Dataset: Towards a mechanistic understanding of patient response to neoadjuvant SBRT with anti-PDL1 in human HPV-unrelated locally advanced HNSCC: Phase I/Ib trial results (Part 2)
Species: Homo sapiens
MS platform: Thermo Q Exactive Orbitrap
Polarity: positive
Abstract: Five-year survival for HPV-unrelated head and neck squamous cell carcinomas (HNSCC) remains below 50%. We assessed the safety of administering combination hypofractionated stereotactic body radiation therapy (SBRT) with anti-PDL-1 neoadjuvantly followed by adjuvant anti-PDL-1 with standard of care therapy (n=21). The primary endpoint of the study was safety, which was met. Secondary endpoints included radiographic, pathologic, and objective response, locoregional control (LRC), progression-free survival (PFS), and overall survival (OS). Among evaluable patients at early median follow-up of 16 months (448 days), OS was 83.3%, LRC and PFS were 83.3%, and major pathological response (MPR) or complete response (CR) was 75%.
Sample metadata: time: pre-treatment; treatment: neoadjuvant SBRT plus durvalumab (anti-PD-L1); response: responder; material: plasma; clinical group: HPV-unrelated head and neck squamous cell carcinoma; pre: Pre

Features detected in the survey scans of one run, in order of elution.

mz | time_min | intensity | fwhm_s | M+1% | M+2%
845.493 | 2.49 | 5.1e3 | 4 | - | -
542.323 | 2.50 | 1.0e4 | 4 | - | -
102.947 | 2.50 | 6.8e3 | 3 | - | -
228.232 | 2.50 | 3.5e4 | 2 | - | -
478.292 | 2.51 | 1.7e4 | 3 | - | -
546.352 | 2.51 | 1.1e4 | 8 | - | -
792.588 | 2.51 | 8.2e3 | 3 | - | -
789.609 | 2.51 | 5.7e3 | 4 | - | -
158.964 | 2.52 | 7.6e3 | 12 | - | -
132.035 | 2.53 | 7.8e3 | 4 | - | -
176.143 | 2.53 | 5.0e3 | 2 | - | -
703.574 | 2.54 | 1.4e5 | 35 | 44 | -
813.682 | 2.54 | 1.3e4 | 42 | - | -
525.374 | 2.54 | 1.1e4 | 7 | - | -
144.942 | 2.54 | 6.4e3 | 6 | - | -
112.021 | 2.54 | 6.2e3 | 3 | - | -
91.504 | 2.54 | 3.7e3 | 6 | - | -
757.556 | 2.55 | 5.0e3 | 6 | - | -
98.984 | 2.55 | 3.7e3 | 4 | - | -
226.951 | 2.55 | 2.5e3 | 3 | - | -
240.232 | 2.55 | 6.1e3 | 3 | - | -
133.530 | 2.55 | 3.5e3 | 3 | - | -
145.027 | 2.56 | 6.5e3 | 4 | - | -
792.551 | 2.56 | 6.3e3 | 9 | - | -
866.537 | 2.56 | 4.7e3 | 4 | - | -
805.554 | 2.58 | 3.6e4 | 35 | - | -
548.300 | 2.58 | 6.2e3 | 2 | - | -
862.509 | 2.58 | 5.4e3 | 13 | - | -
796.620 | 2.58 | 5.1e3 | 4 | - | -
522.354 | 2.58 | 4.7e3 | 11 | - | -
766.537 | 2.58 | 4.5e3 | 12 | - | -
753.588 | 2.58 | 4.1e3 | 16 | - | -
502.292 | 2.58 | 2.6e3 | 2 | - | -
79.021 | 2.58 | 2.2e3 | 3 | - | -
305.303 | 2.58 | 2.1e3 | 10 | - | -
783.572 | 2.58 | 1.5e5 | 35 | - | -
834.598 | 2.58 | 1.2e4 | 9 | - | -
732.608 | 2.58 | 9.9e3 | 35 | - | -
812.672 | 2.58 | 7.1e3 | 9 | - | -
132.035 | 2.58 | 6.4e3 | 3 | - | -
512.415 | 2.58 | 5.9e3 | 2 | - | -
497.342 | 2.58 | 3.3e3 | 10 | - | -
119.089 | 2.58 | 3.1e3 | 7 | - | -
727.564 | 2.58 | 3.1e3 | 8 | - | -
796.524 | 2.59 | 1.1e4 | 3 | - | -
113.017 | 2.59 | 6.9e3 | 2 | - | -
757.621 | 2.59 | 5.7e3 | 5 | - | -
806.060 | 2.59 | 4.8e3 | 3 | - | -
690.562 | 2.59 | 4.7e3 | 7 | - | -
822.491 | 2.59 | 4.5e3 | 5 | - | -
840.521 | 2.59 | 4.4e3 | 3 | - | -
821.528 | 2.59 | 3.5e3 | 7 | - | -
280.263 | 2.60 | 3.2e5 | 2 | 18 | -
263.236 | 2.60 | 2.2e4 | 2 | - | -
336.325 | 2.61 | 4.9e3 | 4 | - | -
863.512 | 2.61 | 3.0e3 | 15 | - | -
593.333 | 2.62 | 6.5e3 | 2 | - | -
591.316 | 2.63 | 7.6e3 | 1 | - | -
283.262 | 2.63 | 7.1e3 | 2 | - | -
82.065 | 2.64 | 4.5e3 | 7 | - | -
764.519 | 2.64 | 2.0e3 | 5 | - | -
352.320 | 2.65 | 6.5e3 | 3 | - | -
140.904 | 2.65 | 2.6e3 | 9 | - | -
90.091 | 2.65 | 1.5e3 | 5 | - | -
324.326 | 2.66 | 1.4e5 | 3 | 23 | -
424.362 | 2.66 | 8.4e3 | 2 | - | -
385.292 | 2.66 | 8.1e3 | 4 | - | -
518.322 | 2.66 | 5.8e3 | 13 | - | -
143.981 | 2.66 | 5.5e3 | 4 | - | -
133.530 | 2.66 | 5.2e3 | 25 | - | -
786.658 | 2.66 | 5.0e3 | 28 | - | -
706.537 | 2.66 | 4.4e3 | 9 | - | -
144.940 | 2.66 | 4.1e3 | 5 | - | -
784.077 | 2.66 | 3.8e3 | 6 | - | -
809.650 | 2.66 | 3.6e3 | 28 | - | -
140.996 | 2.66 | 3.6e3 | 7 | - | -
673.527 | 2.66 | 3.5e3 | 11 | - | -
793.592 | 2.66 | 3.1e3 | 7 | - | -
250.177 | 2.66 | 2.4e3 | 3 | - | -
754.060 | 2.66 | 2.4e3 | 2 | - | -
116.143 | 2.66 | 2.1e3 | 8 | - | -
181.930 | 2.66 | 1.7e3 | 5 | - | -
104.952 | 2.66 | 1.6e3 | 4 | - | -
380.337 | 2.67 | 5.2e3 | 6 | - | -
759.633 | 2.67 | 5.0e3 | 21 | - | -
614.484 | 2.67 | 4.9e3 | 9 | - | -
407.747 | 2.67 | 2.5e3 | 5 | - | -
341.266 | 2.67 | 6.8e3 | 4 | - | -
336.310 | 2.67 | 6.1e3 | 2 | - | -
176.143 | 2.67 | 4.0e3 | 3 | - | -
745.556 | 2.67 | 3.6e3 | 8 | - | -
226.951 | 2.67 | 2.4e3 | 7 | - | -
179.933 | 2.67 | 2.4e3 | 4 | - | -
745.590 | 2.67 | 2.3e3 | 4 | - | -
571.460 | 2.68 | 4.3e3 | 7 | - | -
178.949 | 2.68 | 2.8e3 | 26 | - | -
103.095 | 2.68 | 2.4e3 | 5 | - | -
130.086 | 2.68 | 2.3e3 | 13 | - | -
167.999 | 2.68 | 1.8e3 | 6 | - | -
106.001 | 2.68 | 1.4e3 | 7 | - | -
130.095 | 2.69 | 1.8e3 | 3 | - | -
526.431 | 2.70 | 2.1e4 | 7 | 26 | -
487.360 | 2.70 | 9.2e3 | 8 | 40 | -
300.289 | 2.70 | 7.5e3 | 2 | - | -
771.572 | 2.70 | 4.3e3 | 15 | - | -
840.510 | 2.70 | 3.5e3 | 4 | - | -
98.961 | 2.70 | 3.5e3 | 4 | - | -
155.154 | 2.70 | 3.3e3 | 18 | - | -
836.612 | 2.70 | 3.1e3 | 26 | - | -
268.263 | 2.70 | 3.1e3 | 7 | - | -
140.011 | 2.70 | 3.1e3 | 23 | - | -
547.358 | 2.70 | 2.3e3 | 5 | - | -
767.068 | 2.70 | 2.2e3 | 4 | - | -
79.021 | 2.70 | 1.9e3 | 8 | - | -
186.986 | 2.70 | 1.8e3 | 6 | - | -
544.339 | 2.71 | 2.6e4 | 4 | 31 | -
208.015 | 2.71 | 1.3e4 | 29 | - | -
566.321 | 2.71 | 6.1e3 | 4 | - | -
742.536 | 2.71 | 2.7e3 | 24 | - | -
132.957 | 2.71 | 2.1e3 | 13 | - | -
495.327 | 2.71 | 2.0e3 | 4 | - | -
311.255 | 2.72 | 4.2e3 | 8 | - | -
250.177 | 2.72 | 1.8e3 | 3 | - | -
326.378 | 2.72 | 1.8e3 | 8 | - | -
111.020 | 2.73 | 1.1e5 | 37 | - | -
111.519 | 2.73 | 9.6e4 | 38 | - | -
350.326 | 2.73 | 4.5e4 | 5 | 18 | -
112.018 | 2.73 | 4.3e4 | 33 | - | -
132.531 | 2.73 | 3.9e4 | 26 | - | -
184.985 | 2.73 | 3.8e4 | 44 | - | -
438.378 | 2.73 | 3.5e4 | 8 | 25 | 4
568.339 | 2.73 | 3.1e4 | 4 | 34 | 5
102.091 | 2.73 | 3.0e4 | 14 | - | -
399.307 | 2.73 | 2.9e4 | 6 | 23 | -
226.012 | 2.73 | 2.3e4 | 42 | - | -
443.334 | 2.73 | 2.2e4 | 8 | 25 | -
186.981 | 2.73 | 1.6e4 | 43 | - | -
84.057 | 2.73 | 1.5e4 | 32 | - | -
377.326 | 2.73 | 1.3e4 | 6 | 21 | -
132.035 | 2.73 | 9.3e3 | 28 | - | -
85.084 | 2.73 | 8.9e3 | 25 | - | -
79.990 | 2.73 | 6.0e3 | 5 | - | -
122.924 | 2.73 | 6.0e3 | 7 | - | -
123.941 | 2.73 | 4.6e3 | 3 | - | -
289.273 | 2.73 | 4.0e3 | 5 | - | -
811.598 | 2.73 | 3.6e3 | 9 | - | -
835.665 | 2.73 | 3.3e3 | 22 | - | -
429.372 | 2.73 | 3.3e3 | 6 | - | -
85.067 | 2.73 | 3.2e3 | 4 | - | -
254.247 | 2.73 | 2.7e3 | 6 | - | -
106.951 | 2.73 | 2.5e3 | 8 | - | -
422.383 | 2.73 | 2.3e3 | 7 | - | -
371.256 | 2.73 | 2.2e3 | 4 | - | -
70.048 | 2.73 | 1.6e3 | 7 | - | -
131.533 | 2.73 | 8.0e4 | 35 | - | -
394.352 | 2.73 | 5.7e4 | 5 | 19 | 3
355.281 | 2.73 | 4.2e4 | 5 | 24 | -
223.988 | 2.73 | 3.4e4 | 37 | - | -
482.404 | 2.73 | 2.7e4 | 9 | 24 | -
333.299 | 2.73 | 1.6e4 | 5 | 22 | -
174.957 | 2.73 | 1.2e4 | 35 | - | -
590.321 | 2.73 | 1.0e4 | 4 | 24 | -
156.991 | 2.73 | 1.0e4 | 38 | - | -
570.457 | 2.73 | 9.5e3 | 8 | - | -
163.133 | 2.73 | 8.5e3 | 44 | - | -
139.915 | 2.73 | 8.4e3 | 4 | - | -
770.567 | 2.73 | 6.4e3 | 8 | - | -
494.324 | 2.73 | 4.7e3 | 5 | - | -
148.993 | 2.73 | 4.4e3 | 3 | - | -
182.018 | 2.73 | 3.2e3 | 34 | - | -
112.896 | 2.73 | 3.0e3 | 3 | - | -
510.355 | 2.73 | 3.0e3 | 7 | - | -
282.168 | 2.73 | 2.9e3 | 5 | - | -
818.566 | 2.73 | 2.9e3 | 8 | - | -
754.060 | 2.73 | 2.8e3 | 9 | - | -
531.386 | 2.73 | 2.4e3 | 10 | - | -
184.069 | 2.73 | 2.4e3 | 13 | - | -
788.556 | 2.73 | 2.3e3 | 8 | - | -
465.378 | 2.73 | 2.3e3 | 6 | - | -
746.562 | 2.73 | 1.8e3 | 5 | - | -
535.396 | 2.73 | 1.8e3 | 3 | - | -
227.010 | 2.74 | 8.9e3 | 33 | - | -
175.954 | 2.74 | 6.4e3 | 10 | - | -
120.025 | 2.74 | 5.9e3 | 11 | - | -
195.993 | 2.74 | 3.4e3 | 8 | - | -
112.021 | 2.75 | 8.0e3 | 29 | - | -
326.305 | 2.75 | 7.2e3 | 3 | - | -
199.015 | 2.75 | 6.2e3 | 22 | - | -
408.248 | 2.75 | 2.9e3 | 10 | - | -
188.978 | 2.75 | 2.8e3 | 12 | - | -
765.054 | 2.75 | 2.4e3 | 4 | - | -
815.692 | 2.75 | 2.2e3 | 23 | - | -
214.180 | 2.75 | 2.0e3 | 9 | - | -
184.018 | 2.75 | 2.0e3 | 9 | - | -
785.587 | 2.76 | 2.7e4 | 34 | - | -
185.983 | 2.76 | 2.7e4 | 41 | 5 | -
215.983 | 2.76 | 2.4e4 | 36 | - | -
785.651 | 2.76 | 9.5e3 | 37 | - | -
729.590 | 2.76 | 9.1e3 | 26 | - | -
100.011 | 2.76 | 5.5e3 | 2 | - | -
